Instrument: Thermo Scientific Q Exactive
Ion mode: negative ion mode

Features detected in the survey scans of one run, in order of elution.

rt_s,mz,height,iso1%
146,301.015,1.5e5,-
146,525.487,1.5e5,-
146,533.457,1.4e5,-
146,417.266,1.4e5,-
146,461.294,1.3e5,-
146,263.201,1.2e5,-
146,326.121,2.8e5,-
146,255.630,2.3e5,-
146,509.456,2.2e5,-
146,353.306,1.4e5,-
146,270.076,1.3e5,-
146,513.288,1.1e5,-
147,348.177,8.6e5,-
147,357.149,5.3e5,31
147,171.102,3.8e5,-
147,201.149,1.7e5,-
147,390.161,1.6e5,-
147,393.267,1.4e5,-
147,185.118,1.3e5,-
147,341.169,9.0e5,53
147,242.220,6.4e5,-
147,251.201,3.5e5,-
147,239.201,1.7e5,-
147,313.238,1.6e5,-
147,277.181,1.3e5,-
147,286.020,1.3e5,-
147,249.150,3.1e5,-
147,281.060,1.1e5,-
148,343.227,7.6e5,25
148,258.153,7.4e5,16
148,236.105,5.2e5,-
148,225.186,3.2e5,-
148,485.326,2.6e5,-
148,149.024,1.7e5,-
148,146.024,1.6e5,-
148,220.146,1.6e5,-
148,187.134,1.6e5,-
148,352.158,1.2e5,-
148,595.272,1.1e5,-
148,180.030,2.6e5,-
148,149.133,2.1e5,-
148,263.141,1.5e5,-
148,287.221,1.4e5,-
148,483.441,1.2e5,-
148,205.123,1.1e5,-
148,194.057,1.1e5,-
148,221.154,5.6e5,-
148,291.124,4.9e5,19
148,545.314,2.4e5,50
148,207.139,2.3e5,-
148,237.185,1.9e5,-
148,301.238,1.8e5,-
149,223.170,8.1e5,21
149,356.171,4.6e5,23
149,194.126,1.1e5,-
149,319.227,3.0e5,-
149,258.991,2.8e5,-
149,299.075,2.5e5,-
149,399.184,1.3e5,-
149,552.299,1.2e5,-
149,356.154,1.2e5,-
149,221.082,8.3e5,15
149,334.161,2.4e5,-
149,154.014,1.8e5,-
149,283.987,1.6e5,-
149,95.025,2.8e5,-
150,303.398,1.3e5,-
150,321.243,1.1e5,-
150,193.123,7.9e5,-
150,401.199,5.6e5,19
150,134.894,2.1e5,-
150,283.110,2.1e5,-
150,314.582,1.4e5,-
150,173.118,1.4e5,-
150,116.071,1.2e5,-
150,531.299,6.5e5,33
150,315.196,5.7e5,29
150,327.154,3.5e5,-
150,417.195,2.8e5,-
150,357.101,2.0e5,-
150,273.091,1.7e5,-
150,209.097,1.2e5,-
150,419.190,1.1e5,-
151,387.238,3.1e5,-
151,255.368,1.9e5,-
151,221.104,1.2e5,-
151,276.029,2.9e5,-
151,313.181,1.1e5,-
151,271.207,1.1e5,-
152,270.215,2.6e5,-
152,197.154,2.3e5,-
152,317.212,2.0e5,-
152,293.212,1.8e5,-
152,327.656,1.7e5,-
152,240.106,7.8e5,16
152,230.122,3.1e5,-
153,185.154,8.6e5,-
153,329.170,6.2e5,41
153,594.240,3.8e5,31
153,363.165,1.6e5,49
153,698.289,1.3e5,-
153,679.316,1.1e5,-
153,263.130,3.1e5,36
153,297.614,3.0e5,44
154,415.321,2.4e5,28
154,508.303,1.1e5,-
154,329.086,1.9e5,44
154,274.099,1.6e5,-
154,255.100,2.2e5,-
154,257.175,1.6e5,-
154,209.118,1.1e5,-
155,255.197,2.9e5,-
155,697.318,2.3e5,-
155,186.158,1.1e5,-
155,169.123,2.2e5,-
155,189.038,1.4e5,-
155,487.342,1.3e5,-
155,134.061,1.1e5,-
155,178.051,1.1e5,-
156,295.228,4.1e5,24
156,372.160,1.5e5,-
156,374.139,1.2e5,-
156,300.262,1.9e5,-
156,274.048,1.9e5,-
156,264.138,1.8e5,-
156,499.155,1.1e5,-
156,923.503,4.5e5,53
156,216.106,4.5e5,-
156,140.919,4.2e5,-
156,142.917,4.2e5,-
156,347.116,2.3e5,-
156,167.107,1.5e5,-
156,222.091,1.2e5,-
156,331.191,1.1e5,-
157,270.617,7.1e5,-
157,500.139,2.0e5,-
157,241.181,1.9e5,-
157,696.243,1.5e5,-
157,518.288,1.2e5,-
157,263.165,1.1e5,-
157,282.096,1.1e5,-
157,253.144,7.5e5,-
157,209.154,3.4e5,-
157,390.239,1.2e5,-
157,361.238,1.1e5,-
157,417.231,8.7e5,22
157,343.149,4.5e5,49
157,250.145,2.7e5,-
157,272.231,1.4e5,-
157,444.249,1.2e5,-
157,309.243,1.1e5,-
158,531.272,8.0e5,28
158,695.239,4.6e5,-
158,335.222,1.4e5,-
158,259.074,1.3e5,-
158,461.363,1.1e5,-
158,153.092,6.1e5,-
158,225.062,4.7e5,-
158,443.247,3.6e5,-
158,387.097,2.5e5,30
158,745.283,1.8e5,48
158,533.288,1.4e5,-
158,558.290,1.1e5,-
159,529.256,3.8e5,38
159,83.014,2.7e5,-
159,429.337,1.9e5,30
159,150.009,1.9e5,-
159,284.083,1.3e5,-
159,655.551,1.2e5,-
159,351.164,1.3e5,-
159,99.009,1.1e5,-
159,164.035,2.5e5,-
160,333.091,5.9e5,19
160,283.079,5.7e5,-
160,357.149,5.5e5,28
160,192.048,3.8e5,-
160,127.003,3.4e5,-
160,345.185,3.2e5,26
160,365.117,2.3e5,-
160,311.222,2.3e5,-
160,219.175,2.2e5,-
160,327.174,2.1e5,-
160,88.004,2.0e5,-
160,432.994,2.0e5,-
160,323.144,1.4e5,-
160,289.101,1.4e5,-
160,236.093,1.1e5,-
160,265.180,3.9e5,-
160,403.191,3.2e5,31
160,160.033,3.2e5,-
160,299.043,2.2e5,-
160,227.165,1.9e5,-
160,283.191,1.6e5,-
160,402.020,1.6e5,-
160,389.175,2.5e5,-
160,260.082,1.9e5,-
160,270.111,1.3e5,-
161,163.076,4.5e5,-
161,510.252,4.0e5,30
161,361.180,3.5e5,-
161,345.149,2.0e5,-
161,228.160,1.6e5,-
161,141.092,1.9e5,-
161,191.107,1.1e5,-
161,336.661,3.5e5,-
161,93.001,1.5e5,-
161,367.212,1.4e5,-
161,167.020,1.2e5,-
161,434.006,1.1e5,-
162,269.610,5.0e5,-
162,298.046,3.7e5,-
162,223.076,2.3e5,-
162,242.176,2.1e5,-
162,396.348,2.0e5,-
162,445.084,1.9e5,-
162,349.167,1.9e5,39
162,343.134,1.2e5,-
162,494.257,1.1e5,-
162,221.154,7.5e5,19
162,510.289,5.4e5,-
162,237.092,5.2e5,20
162,200.075,5.2e5,-
162,119.050,3.3e5,-
162,515.431,2.9e5,-
162,180.842,2.7e5,-
162,74.990,2.5e5,-
162,521.082,2.0e5,-
162,360.168,1.7e5,-
162,279.160,1.6e5,-
162,157.087,1.6e5,-
162,433.066,1.4e5,-
162,416.022,1.3e5,-
162,229.144,1.3e5,-
162,535.304,1.2e5,-
162,464.119,1.1e5,-
162,433.226,2.7e5,-
162,337.167,2.4e5,-
162,241.039,2.3e5,-
162,178.844,2.2e5,-
162,178.014,1.4e5,-
162,316.916,1.4e5,-
162,213.113,1.3e5,-
162,300.987,8.2e5,-
162,382.195,3.8e5,-
162,145.087,3.3e5,-
162,389.076,2.7e5,-
162,253.087,1.8e5,-
162,449.059,1.5e5,-
162,661.541,1.3e5,-
162,215.092,1.2e5,-
162,300.026,1.2e5,-
162,311.295,1.2e5,-
163,336.159,8.6e5,-
163,262.620,4.7e5,-
163,560.398,2.9e5,31
163,420.249,2.6e5,-
163,467.242,2.5e5,-
163,362.184,1.9e5,-
163,387.211,1.9e5,-
163,641.571,1.7e5,-
163,421.298,1.3e5,-
163,344.156,1.3e5,-
163,185.118,1.1e5,-
163,461.118,6.4e5,-
163,463.115,5.9e5,-
163,613.540,5.8e5,41
163,405.207,5.7e5,-
163,359.165,5.5e5,-
163,301.165,5.1e5,-
163,213.149,5.0e5,-
163,496.272,3.6e5,-
163,359.047,3.0e5,-
163,107.050,2.1e5,-
163,637.540,1.9e5,-
163,389.091,1.8e5,-
163,542.242,1.8e5,-
163,479.373,1.6e5,-
163,167.144,1.2e5,-
163,501.416,2.8e5,-
163,555.317,2.6e5,-
163,215.014,2.2e5,-
163,532.366,2.1e5,-
163,212.129,1.8e5,-
163,441.229,1.7e5,-
163,149.060,1.6e5,-
163,463.306,1.6e5,-
163,180.038,1.2e5,-
163,301.015,1.2e5,-
163,86.024,1.2e5,-
164,361.187,7.0e5,-
164,400.306,2.6e5,-
164,133.991,2.6e5,-
164,486.227,2.6e5,-
164,487.400,2.5e5,-
164,431.338,2.5e5,-
164,477.112,2.2e5,-
164,462.294,2.1e5,-
164,283.110,1.6e5,-
164,453.175,1.6e5,-
164,110.938,1.3e5,-
164,379.015,2.9e5,-
164,271.119,2.8e5,-
164,479.110,2.4e5,-
164,122.037,1.5e5,-
164,111.979,1.4e5,-
164,357.301,8.4e5,-
164,417.039,6.0e5,-
164,112.955,4.7e5,-
164,473.383,4.6e5,40
164,240.064,4.5e5,-
164,511.304,4.5e5,-
164,112.971,4.4e5,-
164,203.002,3.9e5,-
164,429.195,3.7e5,-
164,309.101,2.7e5,-
164,329.096,2.6e5,-
164,457.226,2.4e5,-
164,230.012,2.1e5,-
164,135.012,2.1e5,-
164,217.017,2.0e5,-
164,125.097,1.8e5,-
164,207.012,1.7e5,-
164,124.991,1.6e5,-
164,180.033,1.5e5,-
165,415.306,8.3e5,-
165,461.290,7.2e5,-
165,397.185,5.2e5,-
165,697.285,2.4e5,-
165,457.172,2.2e5,-
165,243.196,1.9e5,-
165,225.092,1.8e5,-
165,404.310,8.1e5,12
165,267.090,5.3e5,-
165,311.168,4.2e5,-
165,556.331,3.4e5,-
165,233.012,3.2e5,-
165,621.400,2.2e5,-
165,297.153,2.0e5,-
165,406.209,1.9e5,-
165,349.203,1.4e5,-
165,246.991,8.1e5,-
165,372.274,7.1e5,-
165,179.034,7.0e5,-
165,257.239,6.7e5,-
165,265.074,5.9e5,-
165,695.564,5.5e5,47
165,376.269,3.9e5,-
165,418.055,3.8e5,-
165,262.002,3.0e5,-
165,151.040,2.9e5,-
165,491.278,2.3e5,-
165,401.291,2.2e5,-
165,82.954,2.2e5,-
165,264.008,1.8e5,-
165,633.509,1.2e5,-
166,420.296,8.1e5,-
166,137.024,7.7e5,-
166,246.007,7.0e5,-
166,585.509,6.2e5,47
166,96.960,5.7e5,-
166,116.928,4.1e5,-
166,687.577,4.0e5,51
166,285.270,3.7e5,-
166,410.221,3.6e5,-
166,481.256,2.7e5,-
166,241.063,2.6e5,-
166,349.086,2.5e5,-
166,336.661,2.3e5,-
166,100.737,2.1e5,-
166,509.121,2.1e5,-
166,167.034,2.0e5,-
166,241.144,1.9e5,-
166,667.531,8.8e5,-
166,392.265,8.4e5,-
166,554.314,7.2e5,-
166,297.614,4.1e5,-
166,172.991,3.4e5,-
166,237.149,2.8e5,-
166,358.304,2.0e5,-
166,258.991,1.9e5,-
166,259.969,1.8e5,-
166,238.018,1.7e5,-
166,594.240,5.2e5,36
166,314.975,4.4e5,-
166,188.075,2.9e5,-
166,609.508,2.9e5,-
166,190.014,2.5e5,-
166,530.278,2.1e5,-
166,140.986,2.1e5,-
166,391.544,1.9e5,-
166,416.310,1.9e5,-
166,417.056,7.5e5,-
166,115.920,4.9e5,-
166,396.276,4.4e5,-
166,325.183,4.1e5,-
166,265.147,3.6e5,-
166,357.206,3.1e5,-
166,137.986,2.5e5,-
166,168.066,2.1e5,-
166,241.217,1.8e5,-
